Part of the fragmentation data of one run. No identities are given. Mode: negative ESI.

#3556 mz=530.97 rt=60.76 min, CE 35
512.74[10000]
485.25[5898]
331.02[5796]
381.10[5576]
484.14[5571]
471.39[4565]
513.54[4434]
521.26[3367]
486.45[3198]
531.23[2781]
463.11[2390]
441.87[2380]
269.10[2340]
281.01[2295]
357.48[1932]
519.14[1787]
301.00[1759]
275.81[1746]
346.51[1620]
516.60[1492]
442.96[1300]
267.02[1279]

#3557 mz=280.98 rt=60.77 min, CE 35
265.08[10000]
263.11[7832]
236.92[3770]
264.46[1049]
281.15[632]
213.09[505]
253.02[448]
235.13[403]
223.11[378]
222.20[347]
277.15[327]
261.15[291]
237.87[276]
124.98[264]
252.27[258]
186.73[236]
223.75[212]
141.36[186]
250.99[186]
201.14[186]
221.20[173]
206.59[161]

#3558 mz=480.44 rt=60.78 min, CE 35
280.98[10000]
462.38[9341]
331.13[5298]
448.36[5039]
436.40[4297]
393.25[4233]
411.96[3816]
434.14[2991]
460.23[2812]
444.23[2583]
218.91[2468]
314.08[2285]
447.44[2095]
388.54[1931]
366.28[1705]
341.13[1505]
276.06[1483]
439.88[1427]
394.86[1393]
443.34[1278]
347.21[1198]
350.19[1164]

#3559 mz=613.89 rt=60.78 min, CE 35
248.35[10000]
555.25[7837]
570.38[7690]
567.52[6357]
590.81[6104]
593.85[4189]
483.23[3457]
553.67[3433]
426.12[3396]
568.31[3010]
465.39[3008]
569.38[2202]
259.34[2180]
545.86[2158]
469.81[2083]
403.19[1858]
374.94[1697]
322.95[1694]
517.95[1589]
595.87[1438]
521.15[1412]
537.52[1387]

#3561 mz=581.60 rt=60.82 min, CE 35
331.25[10000]
535.66[9976]
563.49[9629]
537.33[9487]
545.20[7920]
527.51[7437]
501.68[5215]
381.04[4734]
433.46[3816]
553.76[3704]
466.08[3672]
561.18[3115]
536.36[2888]
490.45[2727]
535.02[2712]
297.28[2620]
319.24[2491]
485.56[2405]
481.30[2090]
339.24[1993]
449.12[1965]
538.48[1797]

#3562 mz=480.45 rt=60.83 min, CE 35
280.97[10000]
437.57[6099]
463.03[5776]
433.62[4302]
442.58[4224]
434.22[3931]
436.19[3923]
412.96[3792]
407.29[3660]
444.22[3508]
444.97[3359]
169.06[3262]
423.14[2954]
290.16[2751]
381.14[2703]
409.45[2612]
376.17[2402]
384.22[2391]
408.16[2289]
267.78[2146]
441.06[2064]
454.02[1979]

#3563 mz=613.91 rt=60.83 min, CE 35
570.77[10000]
595.43[9976]
601.76[7710]
596.88[7393]
607.07[6616]
604.44[6606]
530.71[5933]
499.51[4810]
568.64[4526]
567.33[4348]
577.81[4119]
462.30[3657]
579.49[3491]
572.13[2834]
321.93[2808]
546.14[2512]
459.26[2406]
585.85[2336]
407.29[2272]
581.72[2224]
298.13[2079]
262.91[1962]

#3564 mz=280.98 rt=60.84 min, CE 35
263.12[10000]
265.15[8984]
236.96[6558]
234.81[1410]
167.09[564]
225.05[530]
211.25[482]
164.99[452]
216.87[401]
209.04[372]
151.07[345]
183.26[335]
281.14[312]
221.29[245]
161.04[245]
253.23[231]
245.01[201]
213.29[186]
196.80[178]
265.97[168]
93.05[156]

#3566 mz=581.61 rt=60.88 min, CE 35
535.41[10000]
561.04[6147]
487.47[6138]
281.01[6079]
331.08[5020]
381.21[4585]
553.49[3608]
537.15[3396]
512.75[3284]
563.69[3237]
554.75[2332]
523.38[2227]
278.95[1722]
231.13[1595]
333.12[1470]
324.86[1445]
509.83[1389]
319.14[1279]
470.22[1236]
269.17[1138]
541.04[1132]
564.32[1132]

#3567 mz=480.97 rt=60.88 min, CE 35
437.41[10000]
445.05[4104]
462.29[3831]
168.92[3406]
281.07[3269]
331.09[2925]
435.29[2825]
419.29[2649]
219.02[2422]
403.23[2354]
461.42[2284]
395.17[2251]
265.28[2081]
463.45[1906]
337.04[1636]
434.24[1482]
248.99[1456]
479.21[1342]
451.33[1115]
413.02[1065]
212.81[916]
305.09[907]

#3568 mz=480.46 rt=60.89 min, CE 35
281.11[10000]
436.45[8569]
443.99[7690]
458.30[4082]
463.11[3523]
412.14[3289]
218.87[2734]
330.92[2620]
325.62[2590]
462.42[1969]
231.03[1860]
463.96[1798]
214.98[1759]
431.85[1733]
397.09[1558]
395.01[1527]
453.33[1350]
169.06[1348]
435.08[1278]
376.36[1212]
480.11[1142]
251.26[1118]

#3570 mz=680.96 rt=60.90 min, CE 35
663.80[10000]
658.67[7642]
636.21[6621]
634.54[5938]
381.45[5635]
449.42[5532]
650.77[4932]
591.35[4927]
662.14[4895]
660.39[4553]
325.21[4338]
623.58[3564]
663.05[3396]
391.46[2898]
369.31[2893]
299.16[2793]
616.37[2678]
638.12[2605]
647.65[2499]
644.49[2380]
341.42[2278]
675.87[2241]

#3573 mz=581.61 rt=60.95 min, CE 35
534.93[10000]
536.71[7666]
558.55[7407]
564.04[6343]
381.16[5718]
433.40[5532]
545.03[4871]
256.17[4768]
268.12[4634]
563.42[4631]
482.56[4434]
493.41[3701]
511.50[3193]
496.63[3154]
502.02[3022]
506.91[2391]
367.41[2216]
561.26[2122]
509.61[1702]
490.39[1663]
547.55[1663]
523.29[1487]

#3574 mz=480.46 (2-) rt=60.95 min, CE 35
281.11[10000]
463.48[5952]
331.08[5303]
434.70[4907]
400.44[4473]
437.25[4221]
444.16[2939]
462.52[2659]
435.33[2455]
406.90[2186]
409.14[2015]
447.15[2015]
436.24[1865]
432.16[1844]
321.30[1831]
455.44[1785]
460.93[1781]
421.03[1753]
445.25[1656]
155.33[1360]
411.08[1348]
269.17[1285]

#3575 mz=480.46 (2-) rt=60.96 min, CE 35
461.96[10000]
444.10[5029]
169.05[4229]
463.79[3176]
434.17[2791]
331.19[2181]
435.28[1978]
415.09[1833]
231.27[1539]
393.23[1355]
453.30[1256]
431.94[1241]
421.84[1218]
281.16[1198]
420.25[1159]
436.43[1133]
313.09[1093]
383.98[1093]
188.31[623]
412.83[600]
395.87[568]
401.37[559]

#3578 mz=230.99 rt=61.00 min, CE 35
213.15[10000]
171.19[2394]
187.02[1846]
183.08[1236]
184.80[1010]
211.22[925]
167.73[924]
159.08[692]
203.30[600]
146.88[549]
214.80[522]
168.38[500]
162.74[486]
131.20[344]

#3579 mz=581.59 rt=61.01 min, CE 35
535.06[10000]
563.40[7324]
358.90[5845]
434.09[4607]
447.13[4114]
544.94[3950]
381.05[3936]
498.81[3037]
282.31[2676]
535.97[2191]
537.34[2162]
410.97[1931]
547.25[1897]
309.34[1637]
389.09[1552]
485.37[1433]
509.32[1300]
482.17[1235]
519.28[1208]
266.04[1205]
507.12[1035]
541.07[1034]

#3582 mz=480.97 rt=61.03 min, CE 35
435.14[10000]
331.20[4583]
436.71[4270]
462.48[2673]
280.94[2473]
421.03[2362]
437.45[2275]
480.78[1927]
385.67[1144]
413.20[1097]
445.55[1061]
355.13[984]
375.98[895]
452.31[893]
431.23[859]
268.01[786]
388.97[773]
447.47[731]
248.15[713]
218.85[699]
273.48[674]
259.12[661]

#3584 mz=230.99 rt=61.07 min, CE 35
213.02[10000]
187.04[3438]
171.01[1720]
215.18[1083]
167.12[1036]
74.83[899]
169.09[837]
170.03[818]
210.97[784]
184.92[726]
143.12[508]
87.19[388]
76.24[343]
68.91[303]
189.23[300]
183.30[256]
216.47[169]
147.13[146]

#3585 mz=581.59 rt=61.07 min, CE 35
537.52[10000]
331.13[9136]
381.05[7871]
483.99[4827]
501.29[4778]
485.24[4326]
434.32[4272]
563.95[4241]
496.01[3684]
358.51[3430]
481.54[3389]
513.09[3342]
211.30[3005]
280.89[2964]
426.04[2915]
535.42[2671]
571.96[2637]
300.51[2495]
251.08[2397]
553.14[2169]
421.80[2166]
193.07[2081]

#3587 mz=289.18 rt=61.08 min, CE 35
271.17[10000]
245.22[423]
273.31[189]
243.12[169]

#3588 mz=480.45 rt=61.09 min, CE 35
436.30[10000]
280.99[5991]
444.14[5332]
461.51[4336]
168.76[3601]
366.18[3291]
419.14[3206]
330.94[2949]
443.51[2830]
433.90[2815]
445.15[2771]
407.44[2161]
437.84[2125]
404.55[2092]
462.99[1852]
470.94[1757]
460.26[1549]
382.35[1512]
476.91[1495]
209.40[1202]
462.19[1194]
448.24[1190]

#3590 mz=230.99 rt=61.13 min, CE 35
212.87[10000]
186.97[3503]
215.25[3333]
185.09[2583]
202.98[2468]
141.00[1997]
160.97[1500]
131.02[1389]
188.09[1375]
173.42[1176]
171.13[988]
201.27[848]
210.95[720]
168.49[581]
230.94[578]
143.25[479]
169.20[471]
136.64[416]
213.51[319]

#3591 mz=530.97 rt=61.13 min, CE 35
512.12[10000]
331.11[6406]
462.90[4800]
510.93[4460]
381.18[4285]
387.40[4067]
513.34[3755]
434.30[3574]
402.98[3462]
496.85[3167]
531.08[2971]
484.08[2898]
358.52[2585]
484.80[2573]
491.28[2344]
415.42[2203]
486.77[2129]
467.25[1713]
281.18[1606]
470.23[1567]
168.93[1372]
469.31[1354]

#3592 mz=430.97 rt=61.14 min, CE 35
281.05[10000]
386.07[8433]
384.99[6509]
168.90[6416]
387.08[5703]
412.27[3770]
229.15[3718]
410.64[3269]
299.36[3164]
422.14[2878]
404.20[2832]
402.74[2510]
401.55[2477]
382.94[2462]
230.85[2417]
215.38[2318]
370.07[1992]
376.37[1973]
363.09[1885]
337.40[1610]
317.26[1530]
372.24[1289]

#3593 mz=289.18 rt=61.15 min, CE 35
271.27[10000]
229.16[186]
245.34[169]
243.21[158]
273.31[137]

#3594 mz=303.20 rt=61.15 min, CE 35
285.23[10000]
287.18[350]
283.11[179]
243.07[167]
201.04[153]
259.15[153]
241.18[139]

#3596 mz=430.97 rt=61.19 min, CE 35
281.09[10000]
413.01[7871]
404.20[4648]
387.06[3772]
385.19[3748]
362.80[3535]
168.85[3428]
416.42[2991]
411.26[2690]
394.26[2050]
414.24[1908]
269.00[1893]
389.43[1769]
327.16[1240]
283.35[1084]
384.17[959]
343.26[955]
409.21[914]
354.29[914]
261.38[814]
357.41[773]
333.13[773]

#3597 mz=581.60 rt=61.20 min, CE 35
537.35[10000]
545.17[8647]
535.18[8550]
535.81[6870]
550.09[4778]
520.21[4116]
470.04[3857]
541.01[3508]
209.91[3325]
497.04[3198]
581.96[3083]
487.28[3069]
381.26[3052]
459.28[2742]
453.04[2625]
461.69[2478]
482.20[2167]
560.80[2046]
440.38[1927]
365.26[1602]
222.67[1593]
332.54[1587]

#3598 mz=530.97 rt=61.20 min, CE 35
485.19[10000]
434.15[8545]
494.35[8311]
281.12[7666]
520.99[7563]
487.39[7275]
330.87[6021]
522.56[5942]
516.94[5938]
384.27[5688]
531.10[5137]
380.97[4934]
387.39[4800]
385.23[4558]
440.50[4387]
247.00[4346]
484.26[4253]
512.45[4185]
269.18[4094]
259.12[3979]
483.02[3936]
499.06[3469]

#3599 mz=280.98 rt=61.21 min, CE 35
265.08[10000]
263.12[7554]
237.04[6582]
235.09[2268]
252.95[559]
207.04[557]
219.14[516]
194.83[483]
239.11[424]
130.97[414]
193.19[414]
281.26[393]
185.21[378]
112.03[369]
240.82[325]
167.17[304]
230.21[279]
148.22[275]
177.50[251]
179.15[250]
261.06[244]
222.12[146]

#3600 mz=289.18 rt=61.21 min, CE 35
271.28[10000]
269.10[127]
245.24[117]

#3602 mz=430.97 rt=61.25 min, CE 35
385.21[10000]
168.88[7095]
385.93[4570]
371.28[4209]
275.12[4102]
257.35[3311]
412.19[3298]
369.54[2908]
431.24[2876]
413.31[2712]
213.35[2495]
347.30[2285]
411.26[2266]
364.87[2083]
358.35[2037]
284.95[1815]
339.45[1802]
229.01[1711]
372.62[1709]
394.22[1641]
280.84[1571]
387.21[1370]

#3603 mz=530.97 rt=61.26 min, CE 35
281.15[10000]
268.92[7188]
512.92[6455]
330.81[6348]
513.55[6084]
464.62[5024]
434.35[4958]
484.69[4883]
387.20[4861]
169.09[4409]
486.31[3904]
494.40[3572]
343.07[3545]
323.22[3149]
360.37[3005]
472.49[2969]
521.89[2920]
409.33[2744]
367.61[2274]
471.11[2267]
372.26[2211]
493.42[2181]

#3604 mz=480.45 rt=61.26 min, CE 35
434.15[10000]
281.01[5645]
330.95[5288]
462.01[3433]
412.25[2229]
393.24[2180]
168.91[1559]
407.37[1544]
437.19[1542]
463.21[1277]
452.35[1114]
330.06[808]
471.40[668]
436.01[665]
426.24[638]
418.21[620]
444.13[575]
419.15[541]
431.91[486]
218.98[486]
258.93[430]
440.11[396]

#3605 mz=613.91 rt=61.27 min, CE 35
568.10[10000]
595.28[4136]
593.66[3364]
555.11[2913]
549.89[2791]
483.12[2449]
597.54[2294]
596.54[1919]
453.13[1697]
383.41[1642]
344.40[1537]
313.44[1443]
179.39[1292]
569.71[1222]
469.42[1077]
523.96[970]
490.44[923]
585.96[920]
369.24[865]
577.51[846]
487.97[610]

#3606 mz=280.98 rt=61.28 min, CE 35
263.09[10000]
265.21[9722]
237.10[4409]
235.00[936]
239.14[637]
240.98[533]
281.18[336]
217.01[266]
176.02[262]
220.14[252]
177.39[236]
195.06[236]
253.25[206]
218.27[163]
252.26[147]

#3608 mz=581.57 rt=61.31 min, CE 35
380.98[10000]
572.26[7231]
547.37[4988]
544.67[4895]
512.71[4692]
538.40[4595]
292.98[4470]
559.33[4346]
514.30[4138]
484.98[3948]
399.43[3750]
331.00[3738]
502.00[3633]
534.99[3577]
437.02[3472]
408.96[3428]
493.40[3032]
187.04[3013]
422.67[2888]
319.08[2372]
537.46[2367]
281.33[2247]

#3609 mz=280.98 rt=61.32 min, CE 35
265.12[10000]
263.09[4961]
237.08[3682]
235.04[574]
223.06[539]
280.98[475]
253.07[410]
209.24[358]
96.89[295]
206.97[272]
193.33[269]
239.09[217]
194.62[163]
195.33[150]
217.09[120]

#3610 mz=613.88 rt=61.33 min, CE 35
595.46[10000]
596.42[9741]
594.00[5215]
578.57[5020]
305.15[4448]
567.18[4089]
499.44[4055]
551.16[3804]
593.04[3625]
545.21[3311]
201.19[3005]
461.21[2971]
527.18[2686]
481.97[2366]
598.51[2354]
533.33[1927]
255.23[1713]
546.07[1709]
426.27[1608]
367.20[1499]
547.50[1390]
344.21[1388]

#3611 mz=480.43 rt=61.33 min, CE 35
434.99[10000]
281.09[8667]
433.96[7695]
462.06[6494]
401.42[5269]
168.95[4167]
436.49[3394]
423.55[3118]
331.19[3049]
444.07[2135]
451.14[1860]
412.28[1709]
374.30[1475]
419.28[1384]
385.49[1215]
462.66[1010]
400.64[876]
437.43[747]
420.25[700]

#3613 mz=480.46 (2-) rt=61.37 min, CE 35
434.82[10000]
462.32[7271]
331.15[6094]
281.06[4329]
443.19[3838]
437.44[3699]
444.38[3345]
445.15[2942]
418.28[2639]
458.98[2583]
213.23[2434]
471.63[2378]
449.47[2289]
278.31[1790]
168.94[1770]
369.22[1425]
253.20[1354]
401.19[1204]
423.86[1153]
436.81[1017]
219.18[916]
451.35[916]

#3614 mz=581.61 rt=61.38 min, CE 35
535.30[10000]
538.87[9805]
537.00[4265]
541.10[4194]
280.65[4163]
566.99[3584]
479.24[3511]
411.49[3438]
501.15[3267]
521.45[2969]
169.11[2905]
333.18[2876]
339.43[2795]
437.21[2712]
513.21[2683]
491.37[2590]
523.22[2303]
563.26[2292]
480.09[2250]
493.79[2217]
485.18[2065]
453.25[1970]

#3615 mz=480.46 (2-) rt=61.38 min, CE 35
331.07[10000]
444.27[5908]
436.68[5386]
280.99[5278]
460.24[4155]
445.19[4019]
435.90[3789]
218.92[3462]
471.79[2998]
461.27[2485]
384.81[2428]
322.45[2198]
441.02[2195]
383.03[1522]
377.18[1490]
356.41[1455]
462.40[1385]
403.14[1290]
434.17[1192]
251.09[1152]
483.88[1131]
267.82[1056]

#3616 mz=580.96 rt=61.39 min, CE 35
534.98[10000]
281.23[4294]
562.80[4229]
550.11[3884]
521.61[2908]
489.54[2722]
552.70[2251]
554.39[2168]
268.91[2012]
523.83[1962]
317.24[1946]
562.07[1858]
458.50[1857]
544.53[1730]
539.65[1636]
431.75[1606]
546.37[1598]
537.40[1556]
563.50[1556]
457.26[1541]
337.18[1490]
450.26[1361]

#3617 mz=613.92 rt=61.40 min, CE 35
568.07[10000]
593.17[9385]
594.77[7290]
555.39[7217]
569.51[6836]
567.33[5596]
441.81[5474]
448.08[3665]
545.49[3538]
595.87[3152]
508.73[2913]
391.07[2346]
325.35[2179]
427.49[2119]
570.47[1660]
546.11[1647]
518.41[1589]
298.90[1497]
421.10[1321]
415.38[1228]
515.35[1143]
237.11[1143]

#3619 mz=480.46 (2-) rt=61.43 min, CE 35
436.71[10000]
463.42[9888]
437.56[7344]
280.95[5679]
377.32[4458]
434.20[4023]
408.77[3550]
441.32[2856]
435.13[2734]
296.17[2617]
245.08[2505]
453.56[2416]
353.18[2401]
395.24[2351]
462.08[2126]
231.04[1967]
256.02[1898]
333.30[1771]
445.78[1770]
351.10[1760]
335.23[1538]
417.25[1538]

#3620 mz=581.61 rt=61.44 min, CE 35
534.95[10000]
331.05[9824]
572.55[8501]
536.00[5874]
543.49[4355]
537.31[4062]
512.39[4023]
564.17[3977]
281.18[3792]
269.12[3464]
325.10[3245]
563.34[3113]
458.26[2727]
501.46[2490]
419.44[2480]
521.30[2406]
494.23[2349]
326.97[2303]
327.96[1991]
547.29[1968]
546.32[1863]
507.75[1821]

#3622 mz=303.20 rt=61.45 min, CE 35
285.21[10000]
287.19[249]
259.17[243]
283.05[192]
267.35[182]
245.18[156]
257.23[144]
213.22[136]
229.18[111]
241.20[107]

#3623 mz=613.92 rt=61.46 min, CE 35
596.03[10000]
567.12[8936]
595.39[7373]
577.94[5435]
579.13[3516]
569.45[2930]
553.36[2910]
584.71[2517]
296.23[2428]
358.27[2408]
410.40[2352]
568.19[2321]
594.06[2028]
582.77[1898]
533.88[1420]
573.69[1339]
576.44[1173]
255.29[1002]
443.36[1001]
545.03[836]
514.40[831]
555.64[684]

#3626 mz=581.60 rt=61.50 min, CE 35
563.17[10000]
537.28[8589]
534.81[6509]
281.09[5615]
505.00[5449]
563.88[4048]
512.98[3875]
521.10[3596]
381.34[3064]
502.28[2708]
444.70[2622]
550.67[2465]
435.14[2252]
557.53[2220]
562.02[2025]
524.32[1763]
545.79[1727]
493.48[1686]
442.69[1632]
379.29[1561]
252.10[1466]
364.31[1465]

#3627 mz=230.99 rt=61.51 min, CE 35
213.07[10000]
215.15[2891]
184.97[2773]
169.12[2559]
168.47[1797]
186.86[1797]
142.98[1613]
188.11[1179]
88.65[885]
128.02[730]
107.17[569]
166.00[569]
158.34[537]
68.82[468]
140.95[460]
202.83[379]
157.04[345]

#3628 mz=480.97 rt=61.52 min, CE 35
281.04[10000]
436.45[6763]
392.33[5732]
463.24[4902]
454.30[4438]
445.21[3870]
462.19[3606]
425.14[3313]
439.20[2888]
219.16[2754]
444.05[2515]
169.03[2239]
350.43[2032]
261.14[1866]
447.20[1860]
435.04[1835]
351.31[1808]
357.17[1617]
319.13[1440]
419.43[1437]
377.25[1356]
284.31[1305]

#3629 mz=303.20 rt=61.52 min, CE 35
285.18[10000]
287.37[300]
275.18[214]
243.17[190]
257.04[176]
229.22[153]
230.95[144]
227.15[128]
241.15[119]
127.08[117]
199.23[116]

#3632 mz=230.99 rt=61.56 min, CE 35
213.04[10000]
214.98[2559]
191.30[2167]
187.05[1875]
184.93[1548]
169.38[1215]
210.89[1152]
89.15[1104]
142.99[1052]
170.77[1043]
92.92[1016]
202.19[645]
125.08[590]
157.44[590]
86.93[566]
156.27[509]
159.23[424]
166.87[424]
141.11[396]
171.43[311]
203.21[310]
204.99[283]

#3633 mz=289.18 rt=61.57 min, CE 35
271.26[10000]
273.25[379]
255.16[166]

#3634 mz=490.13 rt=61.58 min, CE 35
454.19[10000]
443.20[1310]
444.28[1271]
472.00[986]
428.05[544]
283.06[402]
261.27[399]
445.57[370]
431.34[348]
247.98[300]
469.63[246]
452.06[231]
436.12[213]
215.17[197]
350.48[158]
393.59[149]
271.40[149]
467.83[149]
460.46[149]
479.82[136]
405.06[125]
430.50[125]

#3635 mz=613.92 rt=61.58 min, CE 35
567.90[10000]
583.62[8252]
555.32[7334]
569.90[6108]
576.35[6074]
358.11[5854]
514.88[4307]
593.57[4165]
327.26[4067]
595.19[3523]
553.36[3367]
297.63[3218]
579.22[3135]
550.23[3027]
392.31[2717]
382.01[2551]
218.91[2544]
509.27[2313]
455.14[2289]
577.62[2268]
570.60[2266]
399.44[2177]

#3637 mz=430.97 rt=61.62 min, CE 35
412.38[10000]
385.10[8691]
413.16[6987]
169.08[5371]
415.20[5093]
386.34[4993]
394.69[4417]
387.11[4404]
355.07[3967]
281.24[3828]
393.17[3044]
273.57[2837]
396.16[2529]
431.13[2426]
345.09[2113]
315.42[2112]
384.10[1854]
402.86[1841]
276.49[1781]
204.94[1589]
395.53[1495]
336.86[1456]

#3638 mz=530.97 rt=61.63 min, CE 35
280.92[10000]
513.50[9785]
487.17[7583]
511.14[7305]
512.14[5610]
521.69[5400]
467.06[4983]
269.13[4009]
331.13[3813]
469.77[3767]
468.01[3586]
493.95[3457]
443.13[2803]
169.10[2593]
508.41[2363]
406.58[2306]
353.00[2286]
416.75[2125]
215.14[1823]
157.24[1810]
465.08[1727]
434.12[1722]

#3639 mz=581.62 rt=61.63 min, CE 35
535.16[10000]
535.91[7109]
537.16[5449]
381.17[4839]
560.88[4214]
572.15[4089]
362.01[3401]
542.27[2673]
563.13[2484]
553.56[1976]
437.34[1750]
548.96[1606]
373.09[1490]
531.20[1326]
540.35[1276]
578.26[1276]
545.96[1273]
417.14[1267]
430.74[1205]
333.43[1149]
281.17[1125]
434.41[1060]

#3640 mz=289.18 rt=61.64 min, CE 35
271.20[10000]
273.43[224]
245.24[151]
259.18[149]

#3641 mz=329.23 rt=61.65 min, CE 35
230.22[10000]
312.23[8818]
171.22[7925]
294.21[7910]
229.25[6987]
212.27[4282]
311.31[3140]
310.27[2795]
286.25[2443]
172.01[2438]
184.15[2205]
293.47[2073]
268.36[1727]
183.19[1326]
211.13[967]
262.86[813]
281.38[764]
291.22[724]
181.06[709]
269.30[659]
168.28[644]
286.95[641]

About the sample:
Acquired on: LTQ-FT (Thermo Fisher Scientific)
Run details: a blank or control run
Project: LC-MS analysis of parsley
Repository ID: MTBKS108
